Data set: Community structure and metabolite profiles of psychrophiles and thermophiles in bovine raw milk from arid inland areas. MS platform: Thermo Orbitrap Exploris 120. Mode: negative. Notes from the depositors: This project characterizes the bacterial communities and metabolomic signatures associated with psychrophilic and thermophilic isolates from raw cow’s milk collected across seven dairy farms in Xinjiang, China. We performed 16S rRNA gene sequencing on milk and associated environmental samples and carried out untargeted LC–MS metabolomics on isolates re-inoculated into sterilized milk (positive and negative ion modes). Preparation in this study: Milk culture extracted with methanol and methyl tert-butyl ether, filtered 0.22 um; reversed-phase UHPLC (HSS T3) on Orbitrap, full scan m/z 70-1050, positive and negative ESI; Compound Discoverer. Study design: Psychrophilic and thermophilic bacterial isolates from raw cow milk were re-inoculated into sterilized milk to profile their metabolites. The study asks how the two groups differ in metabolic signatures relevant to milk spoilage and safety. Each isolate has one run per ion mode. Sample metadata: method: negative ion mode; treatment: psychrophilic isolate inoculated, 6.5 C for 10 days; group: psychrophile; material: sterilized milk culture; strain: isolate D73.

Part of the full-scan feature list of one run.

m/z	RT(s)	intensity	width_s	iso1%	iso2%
189.0771	248	1.3e4	5	-	-
163.0403	249	1.7e4	3	-	-
173.0555	249	1.6e4	3	-	-
127.8975	249	1.6e4	10	-	-
291.1609	249	1.3e4	3	-	-
195.9131	250	1.7e4	19	-	-
414.2138	250	6.0e4	2	28	-
195.9137	250	1.7e4	10	-	-
197.9100	250	1.7e4	3	-	-
117.9289	250	1.9e5	39	-	-
118.9271	250	5.2e4	32	-	-
144.9161	250	2.8e4	87	-	-
269.1398	250	2.4e4	2	-	-
431.0988	250	1.7e4	2	-	-
514.1393	250	1.4e4	2	-	-
126.0311	250	1.4e4	25	-	-
129.0559	251	1.1e5	9	-	-
123.9023	251	8.4e4	16	-	-
244.9857	251	1.6e5	6	-	-
330.9989	251	4.1e4	180	-	-
306.0412	251	2.1e4	2	-	-
191.0352	251	1.4e4	2	-	-
272.1045	251	1.3e4	5	-	-
180.9895	251	5.5e4	7	-	-
204.9467	251	1.8e4	3	-	-
129.0195	252	3.4e4	83	-	-
376.8575	252	1.6e4	35	-	-
290.8942	252	1.6e4	24	-	-
268.0686	252	1.3e4	2	-	-
327.2181	252	2.0e4	3	-	-
642.0928	252	1.2e4	20	-	-
356.0679	252	1.8e4	3	-	-
310.9898	252	1.5e4	3	-	-
461.0977	252	5.5e4	29	-	-
236.0787	252	3.2e4	2	-	-
199.0978	252	1.5e4	7	-	-
173.0355	252	1.2e4	4	-	-
243.1606	253	2.8e4	4	-	-
400.9988	253	2.1e4	18	-	-
240.9944	253	2.0e4	3	-	-
188.1117	253	1.9e4	2	-	-
114.9343	253	9.4e4	39	-	-
342.1016	253	5.4e4	2	22	-
239.1292	253	1.2e5	2	16	-
193.1001	253	6.9e4	2	-	-
194.9174	253	2.6e4	7	-	-
195.1392	254	3.8e4	2	-	-
293.0257	254	2.0e4	2	-	-
310.9986	254	3.3e4	2	-	-
320.9019	254	1.6e4	2	-	-
224.0566	254	1.4e4	4	-	-
248.0017	254	1.6e5	3	9	40
318.9050	254	2.0e4	3	-	-
237.1135	254	1.4e4	3	-	-
365.9376	254	1.3e4	3	-	-
316.9080	255	2.0e4	3	-	-
257.1762	255	2.7e4	3	-	-
112.9552	255	2.5e4	26	-	-
207.0448	255	1.6e4	2	-	-
406.9781	255	1.5e4	10	-	-
325.2025	255	1.4e4	3	-	-
462.0992	256	1.6e4	25	-	-
101.0246	256	9.5e4	8	-	-
100.9338	257	9.5e4	23	-	-
236.0965	257	7.8e4	2	10	-
118.9271	257	5.2e4	12	-	-
221.0821	257	4.3e4	3	-	-
116.9342	257	1.3e4	7	-	-
339.2290	257	1.7e5	3	20	-
439.1547	257	3.6e4	2	34	-
464.9475	257	1.7e4	19	-	-
255.1242	257	1.3e4	2	-	-
101.0246	258	9.2e4	3	7	-
106.0413	258	1.9e4	1	-	-
253.1448	258	9.7e4	3	16	-
230.9864	258	4.6e4	3	-	-
341.2448	258	3.6e4	2	-	-
209.1549	258	3.4e4	3	-	-
353.0700	258	1.5e4	2	-	-
294.9825	259	2.8e4	4	-	-
282.0773	259	1.8e4	2	-	-
193.0870	259	1.4e4	4	-	-
129.0559	259	9.6e4	3	-	-
348.0118	259	1.3e4	16	-	-
100.9338	260	8.1e4	4	-	-
417.0025	260	1.8e4	24	-	-
101.0246	261	9.4e4	3	-	-
291.9274	261	2.9e4	2	-	-
143.9016	261	1.7e4	2	-	-
459.0837	261	4.4e4	2	-	-
329.2337	261	4.3e4	3	17	-
254.0453	261	1.3e4	2	-	-
533.2248	262	5.3e4	2	37	-
193.0355	262	1.6e4	10	-	-
303.1453	263	1.3e5	2	17	-
185.0821	263	9.1e4	3	9	-
403.0705	263	3.9e4	2	33	-
241.1448	263	2.1e4	9	-	-
157.0871	263	1.7e4	4	-	-
201.0770	263	1.3e4	3	-	-
